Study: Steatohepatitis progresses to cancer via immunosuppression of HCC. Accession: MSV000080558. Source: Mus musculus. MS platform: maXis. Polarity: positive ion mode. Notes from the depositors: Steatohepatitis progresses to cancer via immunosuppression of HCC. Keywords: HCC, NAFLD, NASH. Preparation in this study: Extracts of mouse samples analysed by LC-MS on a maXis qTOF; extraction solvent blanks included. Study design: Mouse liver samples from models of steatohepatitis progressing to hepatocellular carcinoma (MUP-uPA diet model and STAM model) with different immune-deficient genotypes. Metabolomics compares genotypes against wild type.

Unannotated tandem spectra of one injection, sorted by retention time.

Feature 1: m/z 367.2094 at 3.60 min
<mz>120.0835 121.0500 191.0875 221.0870 301.1794 331.2000 349.1934 350.2291 365.1964 367.2106</mz>
<intensity>8 7 8 7 11 7 10 8 29 100</intensity>

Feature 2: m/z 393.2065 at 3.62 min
<mz>116.0727 132.0834 159.0947 213.1242 288.1349 321.6742 322.1800 387.2110 391.1910 391.2174</mz>
<intensity>35 100 30 83 31 49 36 45 41 62</intensity>

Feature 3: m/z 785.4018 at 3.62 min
<mz>132.0853 260.1431 288.1355 359.2210 387.2123 545.2922 573.2846 574.2869 783.3049 785.4039</mz>
<intensity>54 7 27 9 47 12 35 14 7 100</intensity>

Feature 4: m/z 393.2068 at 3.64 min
<mz>116.0725 132.0848 133.0867 159.0908 213.1241 288.1399 321.6782 387.2098 391.1719 391.2140</mz>
<intensity>43 78 25 24 100 37 39 92 44 71</intensity>

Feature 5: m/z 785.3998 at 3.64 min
<mz>132.0829 213.1254 260.1400 288.1424 387.2026 388.2106 573.2859 574.2802 783.4139 785.4014</mz>
<intensity>49 35 12 15 33 16 40 19 16 100</intensity>

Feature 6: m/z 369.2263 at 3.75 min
<mz>86.0944 217.1311 231.0974 237.9692 306.1770 350.1601 350.2239 352.2066 367.2081 369.2261</mz>
<intensity>11 8 9 8 8 6 7 9 100 90</intensity>

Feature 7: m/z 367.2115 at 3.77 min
<mz>86.0968 147.0023 167.1139 290.1669 349.2005 365.1496 365.1971 365.2173 365.2625 367.2114</mz>
<intensity>8 7 7 9 9 8 13 12 9 100</intensity>

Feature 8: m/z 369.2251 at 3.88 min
<mz>107.0854 239.1757 307.1596 317.1323 331.1891 349.2054 367.1456 367.2133 367.2668 369.2287</mz>
<intensity>8 7 9 7 9 13 7 100 7 49</intensity>

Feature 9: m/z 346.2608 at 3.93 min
<mz>123.0437 214.1192 257.1295 273.1873 291.2016 293.2093 295.2254 311.2231 315.1760 346.2585</mz>
<intensity>16 17 20 16 22 16 16 29 20 100</intensity>

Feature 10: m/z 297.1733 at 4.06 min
<mz>83.0862 124.0784 125.0861 126.0948 164.0684 231.1829 237.1576 259.2132 269.1305 297.1740</mz>
<intensity>29 26 32 28 31 35 25 34 41 100</intensity>

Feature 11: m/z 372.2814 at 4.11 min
<mz>185.1635 213.1624 307.1841 325.1073 352.1894 354.2499 355.2579 370.1984 370.2374 372.2784</mz>
<intensity>67 61 86 86 64 63 84 100 64 100</intensity>

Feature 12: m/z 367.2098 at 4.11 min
<mz>84.0826 181.1285 199.1539 268.1354 289.1793 348.1937 351.2325 365.1988 365.7026 367.2082</mz>
<intensity>22 20 20 19 19 21 20 53 25 100</intensity>

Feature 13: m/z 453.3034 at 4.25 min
<mz>110.0728 144.1044 145.1030 161.1356 189.1646 201.1666 213.1628 450.3001 451.3045 453.3055</mz>
<intensity>46 77 46 59 50 50 50 48 64 100</intensity>

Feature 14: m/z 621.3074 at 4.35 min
<mz>97.0293 213.0169 287.1445 434.2198 460.1831 575.2833 576.2946 618.2822 619.2808 621.3035</mz>
<intensity>66 50 39 16 19 100 20 16 32 31</intensity>

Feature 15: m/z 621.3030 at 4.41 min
<mz>97.0284 195.0051 213.0162 337.2504 355.2616 356.2690 373.2733 374.2733 603.2884 621.3011</mz>
<intensity>100 9 50 8 43 8 42 7 11 45</intensity>

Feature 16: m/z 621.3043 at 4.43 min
<mz>97.0284 121.1027 213.0171 321.1074 355.2624 373.2739 374.2852 505.3108 603.2896 621.3034</mz>
<intensity>100 6 37 6 48 47 9 6 12 35</intensity>

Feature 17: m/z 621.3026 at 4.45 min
<mz>97.0281 98.0320 195.0053 213.0166 355.2649 373.2805 575.2869 603.2971 619.2776 621.2958</mz>
<intensity>100 17 15 44 77 39 18 19 15 52</intensity>

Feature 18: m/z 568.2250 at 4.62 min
<mz>393.2112 411.2198 412.2265 429.2308 430.2372 447.2416 527.1986 528.2025 545.2090 546.2123</mz>
<intensity>12 37 9 21 11 17 42 7 100 16</intensity>

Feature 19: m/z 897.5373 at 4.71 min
<mz>213.1636 313.2239 355.2635 356.2663 373.2709 374.2750 409.2761 799.5718 800.5800 897.5381</mz>
<intensity>8 8 100 23 66 18 8 19 17 8</intensity>

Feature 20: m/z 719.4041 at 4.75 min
<mz>137.1007 149.1285 227.1769 355.2626 356.2678 373.2742 374.2763 375.2862 391.2863 473.2654</mz>
<intensity>6 7 7 76 16 100 13 8 8 7</intensity>

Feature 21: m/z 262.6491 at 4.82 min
<mz>105.0742 149.1041 164.0777 193.1249 206.1153 219.0925 224.1271 233.1327 250.1445 261.1324</mz>
<intensity>38 38 39 30 42 29 100 31 31 42</intensity>

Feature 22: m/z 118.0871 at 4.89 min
<mz>99.9478 118.0850</mz>
<intensity>9 100</intensity>

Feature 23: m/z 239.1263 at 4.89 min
<mz>137.1339 160.0037 217.1218 218.2586 230.1281 239.1229</mz>
<intensity>8 7 9 10 8 100</intensity>

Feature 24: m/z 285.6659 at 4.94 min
<mz>206.1122 215.1204 224.1220 233.1301 242.1360 251.1419 260.1471 263.1529 272.1584 283.1613</mz>
<intensity>19 30 32 22 58 54 100 20 57 11</intensity>

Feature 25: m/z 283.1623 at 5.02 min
<mz>196.0915 206.1179 215.1201 224.1274 233.1323 242.1370 251.1409 260.1467 274.1592 281.1889</mz>
<intensity>10 38 37 100 46 51 33 54 30 10</intensity>

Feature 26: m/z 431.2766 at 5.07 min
<mz>141.0798 153.1142 184.0884 224.1654 264.1895 270.1822 373.2770 413.3069 429.2614 431.2727</mz>
<intensity>13 15 17 14 16 13 31 21 44 100</intensity>

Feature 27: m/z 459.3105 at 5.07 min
<mz>135.1198 149.0962 160.1208 191.1454 277.2123 413.2989 416.7552 441.3053 457.2658 459.3156</mz>
<intensity>19 41 20 24 23 33 20 39 21 100</intensity>

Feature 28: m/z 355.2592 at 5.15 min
<mz>126.1037 133.1049 145.1079 149.1351 173.1367 183.1188 213.1611 227.1743 353.2260 355.2566</mz>
<intensity>8 15 9 11 11 8 9 8 9 100</intensity>

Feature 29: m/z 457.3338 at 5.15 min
<mz>119.0830 169.1016 173.1305 201.1632 203.1772 217.1593 411.3229 439.3180 455.2720 457.3296</mz>
<intensity>22 29 31 25 29 24 34 29 39 100</intensity>

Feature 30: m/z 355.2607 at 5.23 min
<mz>109.1021 123.1202 135.1166 209.1166 245.1542 248.0879 263.2416 321.1786 339.2938 353.2414</mz>
<intensity>72 68 63 63 100 77 74 63 63 92</intensity>

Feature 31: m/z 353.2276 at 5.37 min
<mz>81.0706 145.1074 245.2279 263.2319 317.2068 331.1980 335.2222 337.7153 351.2373 353.2319</mz>
<intensity>14 30 17 16 25 20 18 16 24 100</intensity>

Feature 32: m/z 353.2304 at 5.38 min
<mz>175.1511 193.1365 229.0936 245.1537 288.7125 321.2016 337.2560 351.2123 351.2902 353.2304</mz>
<intensity>18 16 13 16 14 14 18 14 18 100</intensity>

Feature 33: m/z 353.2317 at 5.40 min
<mz>145.1056 173.1298 193.0976 217.1070 263.2446 334.2038 337.2620 351.2143 351.2656 353.2281</mz>
<intensity>10 12 9 10 11 8 14 13 12 100</intensity>

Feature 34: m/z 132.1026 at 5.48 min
<mz>80.9928 86.0962 118.0451 132.1006</mz>
<intensity>10 87 4 100</intensity>

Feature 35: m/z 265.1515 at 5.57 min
<mz>147.1212 196.0932 215.1208 224.1265 232.1245 233.1337 242.1339 251.1382 254.1497 263.1423</mz>
<intensity>9 14 17 100 9 37 12 16 11 15</intensity>

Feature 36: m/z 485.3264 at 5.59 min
<mz>135.1152 175.1482 177.1673 467.3354 471.3002 482.2919 482.3427 483.2727 483.3633 485.3197</mz>
<intensity>34 42 38 57 39 55 36 41 32 100</intensity>

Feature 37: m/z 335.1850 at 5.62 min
<mz>93.0692 127.0285 176.1239 197.1399 225.1668 251.0696 285.1263 301.1667 320.2217 335.1866</mz>
<intensity>23 15 14 15 17 15 20 24 13 100</intensity>

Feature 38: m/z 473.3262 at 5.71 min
<mz>119.0876 173.1328 189.1649 407.2975 425.3074 426.3103 427.3242 437.3096 455.3074 471.3062</mz>
<intensity>67 100 57 62 64 60 61 55 86 90</intensity>

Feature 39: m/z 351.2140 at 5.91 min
<mz>200.1025 209.0708 217.1455 235.1687 247.1348 279.1440 309.1635 310.1798 349.1926 351.2171</mz>
<intensity>9 8 8 9 8 13 9 8 14 100</intensity>

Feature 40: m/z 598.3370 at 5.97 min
<mz>146.0547 162.0569 180.1021 190.0556 208.0606 209.0668 305.1924 547.2888 565.3018 575.2885</mz>
<intensity>12 55 14 11 100 14 12 15 23 22</intensity>

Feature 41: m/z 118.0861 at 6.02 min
<mz>117.0003 118.0872 118.1243</mz>
<intensity>12 100 5</intensity>

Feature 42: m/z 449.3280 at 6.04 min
<mz>119.0857 201.1290 253.1958 271.2058 289.2143 373.2755 413.2920 431.3099 447.2910 449.3242</mz>
<intensity>17 19 22 100 27 14 30 22 46 75</intensity>

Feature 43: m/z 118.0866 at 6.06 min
<mz>117.0250 118.0865 118.1226</mz>
<intensity>11 100 11</intensity>

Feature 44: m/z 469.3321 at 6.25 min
<mz>149.1338 161.1334 173.1343 187.1504 191.1826 203.1793 217.1950 279.1554 467.3226 469.3260</mz>
<intensity>18 29 17 28 29 33 31 27 26 100</intensity>

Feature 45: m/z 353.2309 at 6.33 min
<mz>107.0916 119.0805 121.1016 133.1013 145.1037 255.2098 266.0296 319.6595 339.2676 353.2357</mz>
<intensity>10 9 12 10 15 9 13 9 9 100</intensity>

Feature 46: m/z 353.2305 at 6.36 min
<mz>215.0910 242.0771 259.2131 271.1011 278.2275 317.2839 322.0785 330.6745 351.2583 353.2301</mz>
<intensity>12 13 13 12 13 12 14 18 19 100</intensity>

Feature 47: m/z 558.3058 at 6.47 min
<mz>122.0644 158.0839 176.0928 285.2440 294.0765 486.2632 504.2698 505.2744 555.4135 558.3080</mz>
<intensity>19 68 38 100 27 19 82 31 16 98</intensity>

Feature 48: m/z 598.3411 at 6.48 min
<mz>162.0567 190.0512 208.0622 299.2585 355.2654 418.1776 573.2681 577.3059 584.3367 595.3369</mz>
<intensity>63 30 100 44 16 13 21 13 13 25</intensity>

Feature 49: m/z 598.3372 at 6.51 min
<mz>162.0552 163.0582 190.0518 191.0585 208.0600 209.0676 299.2602 355.2621 575.3390 585.3502</mz>
<intensity>33 15 28 17 100 11 32 45 10 10</intensity>

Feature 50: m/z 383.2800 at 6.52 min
<mz>117.9991 135.1151 212.1631 213.0406 259.1189 303.2280 329.2005 380.8081 381.2617 381.7068</mz>
<intensity>52 89 52 55 53 55 53 58 100 55</intensity>

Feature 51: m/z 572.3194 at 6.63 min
<mz>122.0570 220.0388 274.0693 299.2591 300.2625 536.3010 537.2979 555.3055 570.3220 572.3190</mz>
<intensity>7 7 12 100 19 5 7 5 5 48</intensity>

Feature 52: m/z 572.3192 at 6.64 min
<mz>220.0356 243.2286 274.0672 275.0764 299.2585 300.2643 518.2869 536.2974 570.4100 572.3212</mz>
<intensity>12 5 18 6 100 23 15 8 5 54</intensity>

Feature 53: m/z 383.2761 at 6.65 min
<mz>123.0738 161.1320 176.0982 191.1761 336.1522 363.7623 381.1589 381.2312 381.2656 383.2765</mz>
<intensity>4 5 5 4 5 4 5 4 7 100</intensity>

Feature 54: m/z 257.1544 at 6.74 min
<mz>83.0863 95.0852 144.0579 195.1071 225.1338 226.1422 233.1314 234.1385 243.1435 246.1516</mz>
<intensity>24 20 24 23 100 22 33 67 33 53</intensity>

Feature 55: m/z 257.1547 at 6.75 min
<mz>170.0753 175.0917 178.0947 184.0954 224.1334 225.1351 234.1414 237.1416 243.1428 246.1513</mz>
<intensity>28 17 16 25 20 100 49 17 25 15</intensity>

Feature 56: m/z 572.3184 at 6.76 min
<mz>122.0623 158.0822 176.0914 220.0387 299.2590 300.2625 500.2764 518.2877 569.2770 572.3201</mz>
<intensity>17 29 20 19 89 12 11 39 19 100</intensity>

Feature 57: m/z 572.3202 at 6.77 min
<mz>122.0612 158.0822 176.0910 220.0368 299.2601 300.2627 518.2905 519.2911 536.2897 572.3215</mz>
<intensity>11 40 16 14 87 16 65 12 11 100</intensity>

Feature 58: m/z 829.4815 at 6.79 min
<mz>299.2592 437.1944 438.1960 439.2072 440.2812 441.2734</mz>
<intensity>20 100 17 5 15 6</intensity>

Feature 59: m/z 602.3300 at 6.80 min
<mz>152.0734 188.0918 299.2584 300.2581 518.2822 519.2849 566.3146 576.3002 584.3139 602.3312</mz>
<intensity>18 39 89 15 36 22 42 16 24 100</intensity>

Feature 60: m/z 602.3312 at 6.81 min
<mz>140.0719 188.0925 294.0707 299.2569 518.2864 519.2905 566.3095 584.3288 599.3701 602.3290</mz>
<intensity>16 44 15 100 40 18 27 28 15 96</intensity>

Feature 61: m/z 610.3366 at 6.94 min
<mz>123.1170 220.0357 238.0499 274.0661 337.2735 338.2787 556.2988 592.3181 608.4310 610.3321</mz>
<intensity>7 9 8 16 100 37 14 9 8 68</intensity>

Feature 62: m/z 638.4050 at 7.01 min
<mz>134.0604 145.1051 152.0710 153.0745 231.1400 337.2802 469.3307 635.3464 636.3243 638.4036</mz>
<intensity>67 22 59 17 18 34 20 20 17 100</intensity>

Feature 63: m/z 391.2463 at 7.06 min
<mz>132.0705 184.1625 223.1771 236.1595 317.2097 373.2624 382.7371 389.1859 389.2238 391.2469</mz>
<intensity>3 3 3 3 3 3 3 3 7 100</intensity>

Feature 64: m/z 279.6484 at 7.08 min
<mz>104.1077 125.0008 167.0460 184.0736 190.9615 198.9747 239.9840 240.0997 258.1244 271.1530</mz>
<intensity>100 81 27 75 28 39 30 68 45 66</intensity>

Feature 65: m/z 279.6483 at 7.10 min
<mz>86.0979 118.9207 123.1225 184.0763 210.9675 228.9809 237.0577 240.1020 249.1197 270.1736</mz>
<intensity>35 30 26 65 29 34 27 100 25 27</intensity>

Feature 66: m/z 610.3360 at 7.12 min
<mz>158.0816 176.0948 184.0748 220.0423 337.2719 338.2784 556.2991 557.3065 574.3156 610.3383</mz>
<intensity>21 16 12 25 80 32 30 21 17 100</intensity>

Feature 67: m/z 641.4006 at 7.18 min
<mz>134.0625 152.0705 337.2791 556.3048 620.3696 638.3293 638.4073 639.3576 639.4160 641.4021</mz>
<intensity>7 4 5 4 4 6 20 5 5 100</intensity>

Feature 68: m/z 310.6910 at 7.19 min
<mz>145.1037 258.1587 287.1714 288.1807 295.6770 297.1886 298.1768 299.1857 299.6817 309.1887</mz>
<intensity>23 21 31 20 51 25 78 100 25 28</intensity>

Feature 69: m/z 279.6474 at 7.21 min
<mz>104.1056 118.9231 125.0005 131.0011 136.9354 184.0755 198.9706 210.9687 238.9619 240.1083</mz>
<intensity>70 45 18 27 35 100 26 32 20 46</intensity>

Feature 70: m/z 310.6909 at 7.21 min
<mz>123.1195 234.1499 252.1600 266.1539 266.2602 288.1592 296.1788 299.1834 299.6864 308.1826</mz>
<intensity>32 27 27 28 24 24 23 100 36 32</intensity>

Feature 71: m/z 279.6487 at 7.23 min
<mz>86.0979 112.9944 125.0002 154.9445 172.9556 180.9581 184.0752 185.0779 228.9799 240.1085</mz>
<intensity>23 35 28 24 22 27 100 30 22 20</intensity>

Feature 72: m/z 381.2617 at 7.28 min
<mz>123.1164 157.1039 161.9686 234.1916 306.2139 361.3196 362.3268 379.2767 379.3314 381.2629</mz>
<intensity>4 4 4 4 4 9 7 6 15 100</intensity>

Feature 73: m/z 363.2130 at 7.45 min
<mz>85.1016 95.0885 133.1065 220.1803 317.2201 355.2784 361.2469 361.2943 361.7083 363.2145</mz>
<intensity>5 5 6 5 5 6 10 5 6 100</intensity>

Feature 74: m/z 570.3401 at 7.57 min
<mz>122.0608 140.0698 158.0823 176.0925 220.0383 276.0625 516.3080 517.3108 534.3212 570.3386</mz>
<intensity>36 10 44 31 18 15 100 23 10 83</intensity>

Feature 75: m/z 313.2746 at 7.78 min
<mz>81.0683 83.0861 85.0990 163.1490 179.1855 228.9809 258.0509 273.1334 311.3179 313.2765</mz>
<intensity>25 23 25 15 17 22 18 15 19 100</intensity>

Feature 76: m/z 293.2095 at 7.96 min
<mz>110.0839 151.1171 224.1143 241.0412 253.1463 265.1440 270.9826 274.8690 277.2130 293.2077</mz>
<intensity>12 14 13 13 13 17 12 13 24 100</intensity>

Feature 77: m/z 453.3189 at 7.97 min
<mz>95.0860 115.0373 149.1351 155.0151 261.1944 355.2219 437.3478 438.3505 451.3904 453.3192</mz>
<intensity>5 5 4 6 4 7 5 4 6 100</intensity>

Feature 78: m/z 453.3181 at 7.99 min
<mz>115.0388 121.1100 177.1448 185.0812 261.1834 262.1854 409.3528 417.3477 451.2898 453.3186</mz>
<intensity>7 5 5 4 5 6 4 6 6 100</intensity>

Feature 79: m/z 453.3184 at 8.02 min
<mz>85.0319 121.1073 159.1201 201.1616 207.1744 435.3470 451.3054 451.3400 451.3707 453.3223</mz>
<intensity>5 5 5 5 7 9 5 5 9 100</intensity>

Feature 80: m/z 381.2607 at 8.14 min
<mz>155.0083 250.8580 301.1470 311.1167 364.9121 379.1848 379.2400 379.2786 379.3167 381.2614</mz>
<intensity>10 10 9 10 9 11 13 17 17 100</intensity>

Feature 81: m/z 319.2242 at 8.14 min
<mz>77.9166 79.0576 107.0925 113.9654 137.1296 180.0291 255.1824 290.1807 298.1471 319.2217</mz>
<intensity>16 13 18 12 21 19 12 14 13 100</intensity>

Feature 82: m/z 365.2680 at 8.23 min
<mz>123.0463 149.0256 163.0749 178.1015 345.2786 363.2183 363.2523 363.2821 363.3397 365.2663</mz>
<intensity>10 3 4 3 4 4 7 3 5 100</intensity>

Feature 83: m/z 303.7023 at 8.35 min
<mz>97.9925 133.1018 201.1647 260.1712 281.1885 285.2209 289.6935 292.1944 292.6943 293.1970</mz>
<intensity>6 6 8 7 17 6 11 100 48 14</intensity>

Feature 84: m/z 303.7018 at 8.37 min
<mz>97.9922 159.1197 260.1811 263.1778 281.1848 289.6919 291.6792 292.1949 292.6969 293.1954</mz>
<intensity>12 7 8 8 15 7 7 100 72 11</intensity>

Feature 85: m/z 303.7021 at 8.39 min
<mz>159.1203 201.1677 233.1564 251.1649 260.1769 272.1820 291.1724 292.1959 292.6942 293.1976</mz>
<intensity>11 13 10 16 15 16 30 100 57 11</intensity>

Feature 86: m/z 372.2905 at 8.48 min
<mz>107.0876 119.0889 143.0870 145.1020 157.0381 161.1356 163.1525 335.2581 349.7753 372.2857</mz>
<intensity>28 32 33 48 28 41 37 41 29 100</intensity>

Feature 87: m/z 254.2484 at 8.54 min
<mz>100.0816 131.0064 137.1321 179.1042 208.9805 210.1498 219.2045 236.1561 237.2219 254.2517</mz>
<intensity>12 8 9 11 8 9 9 8 15 100</intensity>

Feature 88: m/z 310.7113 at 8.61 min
<mz>240.1664 249.1697 264.2307 292.2648 293.2830 299.1974 299.7010 308.2073 308.7113 309.1305</mz>
<intensity>21 22 20 53 26 100 32 21 38 38</intensity>

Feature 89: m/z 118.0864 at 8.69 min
<mz>116.9762 117.9660 118.0857 118.1190</mz>
<intensity>21 11 100 5</intensity>

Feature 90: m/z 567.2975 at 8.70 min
<mz>270.3126 321.2410 449.2653 450.2720 479.2437 494.2665 507.2793 508.2824 564.3414 567.2961</mz>
<intensity>4 2 3 2 7 3 2 11 2 100</intensity>

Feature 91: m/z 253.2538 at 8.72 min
<mz>85.0174 95.0841 97.1020 114.0966 121.1079 123.1222 125.1348 141.1246 151.0419 253.2534</mz>
<intensity>7 7 7 8 7 10 6 16 7 100</intensity>

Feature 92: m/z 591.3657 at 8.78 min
<mz>116.0727 219.1743 304.1229 405.2957 421.2005 425.3428 551.2761 565.2686 589.4990 591.3659</mz>
<intensity>9 5 5 5 6 5 7 8 5 100</intensity>

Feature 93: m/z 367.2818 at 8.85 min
<mz>123.0440 187.0488 264.2081 347.2970 348.2978 355.2109 365.1313 365.2670 365.3025 367.2806</mz>
<intensity>59 7 11 17 20 16 16 27 30 100</intensity>

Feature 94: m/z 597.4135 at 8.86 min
<mz>99.0409 174.1440 297.1101 397.2836 406.2959 480.3083 578.8954 595.3198 595.8082 597.4131</mz>
<intensity>45 5 4 5 4 4 4 4 4 100</intensity>

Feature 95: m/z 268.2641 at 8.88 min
<mz>128.1073 136.9313 217.1338 218.1165 223.8728 230.1100 239.1209 249.1623 251.1184 268.2672</mz>
<intensity>15 9 11 12 12 8 21 10 28 100</intensity>

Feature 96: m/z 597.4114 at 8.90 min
<mz>99.0434 154.9196 345.7467 373.2336 379.2599 526.9765 551.2738 595.3145 595.3776 597.4110</mz>
<intensity>26 4 4 5 4 4 4 4 4 100</intensity>

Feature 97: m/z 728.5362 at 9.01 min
<mz>131.0022 243.1437 337.2050 374.2593 374.7628 375.2598 377.2650 551.4005 551.9013 552.3947</mz>
<intensity>9 18 15 100 44 16 24 60 42 12</intensity>

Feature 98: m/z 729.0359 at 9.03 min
<mz>149.0136 243.1432 337.2076 374.2580 374.7617 377.2663 378.2696 551.3981 551.8959 552.4016</mz>
<intensity>11 16 22 100 31 36 14 39 20 10</intensity>

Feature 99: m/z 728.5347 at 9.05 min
<mz>131.0025 319.1923 337.2046 374.2586 374.7596 375.2643 377.2668 551.3964 551.8975 552.4006</mz>
<intensity>10 10 21 100 50 11 54 70 48 13</intensity>

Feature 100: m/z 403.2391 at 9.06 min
<mz>174.0934 188.1045 202.1249 213.1134 228.1387 229.1418 373.1937 388.2244 401.2675 403.2394</mz>
<intensity>39 35 37 29 65 29 47 31 78 100</intensity>

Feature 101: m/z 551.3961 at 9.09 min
<mz>131.0062 197.1202 206.1234 319.1958 337.2064 355.2183 374.2593 374.7597 375.2641 551.3952</mz>
<intensity>5 14 7 8 28 5 100 31 10 9</intensity>

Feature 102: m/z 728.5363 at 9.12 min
<mz>131.0032 337.2064 374.2598 374.7604 375.2617 377.2661 378.2667 551.3968 551.8987 552.4027</mz>
<intensity>7 22 100 48 10 47 6 63 40 12</intensity>

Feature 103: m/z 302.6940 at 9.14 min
<mz>232.1468 250.1573 259.1609 288.6849 289.1845 291.1850 291.6853 300.1921 300.6982 301.1931</mz>
<intensity>15 25 26 31 16 100 61 93 22 18</intensity>

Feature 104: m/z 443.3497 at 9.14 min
<mz>114.0900 121.1048 135.1195 177.1672 189.1614 377.2688 397.3555 425.3428 441.2952 441.3790</mz>
<intensity>17 19 20 21 52 34 19 19 100 22</intensity>

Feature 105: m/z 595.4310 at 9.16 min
<mz>296.1734 337.2036 374.2604 374.7505 375.7656 415.7961 418.2917 418.7929 419.2975 595.4261</mz>
<intensity>17 35 100 29 15 17 100 77 15 95</intensity>

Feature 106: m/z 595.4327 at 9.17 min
<mz>296.1866 296.6812 335.1903 337.2037 374.2542 374.7644 418.2900 418.7980 419.2903 595.4323</mz>
<intensity>22 11 14 50 45 45 58 56 17 100</intensity>

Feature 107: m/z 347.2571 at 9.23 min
<mz>105.8476 157.1210 199.0731 215.1762 257.1095 285.1951 301.2177 303.2296 337.2091 345.2289</mz>
<intensity>59 63 54 74 74 100 70 54 72 96</intensity>

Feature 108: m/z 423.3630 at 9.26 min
<mz>107.0869 175.1506 189.1647 201.1626 203.1819 219.1859 248.1472 337.2059 405.3536 423.3634</mz>
<intensity>14 16 12 15 14 12 13 11 17 100</intensity>

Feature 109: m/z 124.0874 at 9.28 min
<mz>123.0779 124.0408 124.0879</mz>
<intensity>8 46 100</intensity>

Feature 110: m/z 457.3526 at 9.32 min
<mz>115.0389 191.1773 203.1808 249.1938 366.3054 367.9411 443.3557 455.2993 455.3533 457.3505</mz>
<intensity>5 5 5 4 4 3 3 3 4 100</intensity>

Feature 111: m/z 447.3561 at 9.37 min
<mz>121.0667 136.0766 182.0828 201.0648 241.1635 337.2016 406.3173 427.3649 445.3254 447.3563</mz>
<intensity>21 13 26 12 10 11 11 16 12 100</intensity>

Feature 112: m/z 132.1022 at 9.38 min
<mz>86.0051 86.0959 98.0079 132.1004</mz>
<intensity>7 95 7 100</intensity>

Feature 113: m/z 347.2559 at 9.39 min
<mz>177.1684 205.8925 242.1662 276.8701 286.6874 327.1748 330.2596 333.3100 344.3776 347.2540</mz>
<intensity>7 6 6 6 10 6 6 7 8 100</intensity>

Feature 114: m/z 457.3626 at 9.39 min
<mz>175.1511 189.1671 191.1807 203.1797 313.2896 404.2979 404.8027 411.3648 412.3716 439.3651</mz>
<intensity>12 18 24 19 13 14 13 100 17 42</intensity>

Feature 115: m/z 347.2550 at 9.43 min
<mz>75.0424 158.1302 172.0632 203.1487 264.2416 305.2173 330.1852 337.2021 345.2344 347.2529</mz>
<intensity>12 10 8 7 7 7 7 7 9 100</intensity>

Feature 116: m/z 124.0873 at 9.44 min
<mz>80.0492 97.9891 113.0400 124.0855</mz>
<intensity>4 5 9 100</intensity>

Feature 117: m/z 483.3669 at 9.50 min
<mz>115.0372 163.1322 172.9496 205.0089 284.2563 300.2020 385.2847 441.3171 481.3591 483.3658</mz>
<intensity>10 3 3 3 5 4 3 3 22 100</intensity>

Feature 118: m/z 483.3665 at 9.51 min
<mz>115.0376 161.1067 191.1068 225.0478 251.1855 297.1743 301.1924 473.2810 481.3633 483.3652</mz>
<intensity>2 2 3 3 2 2 2 2 15 100</intensity>
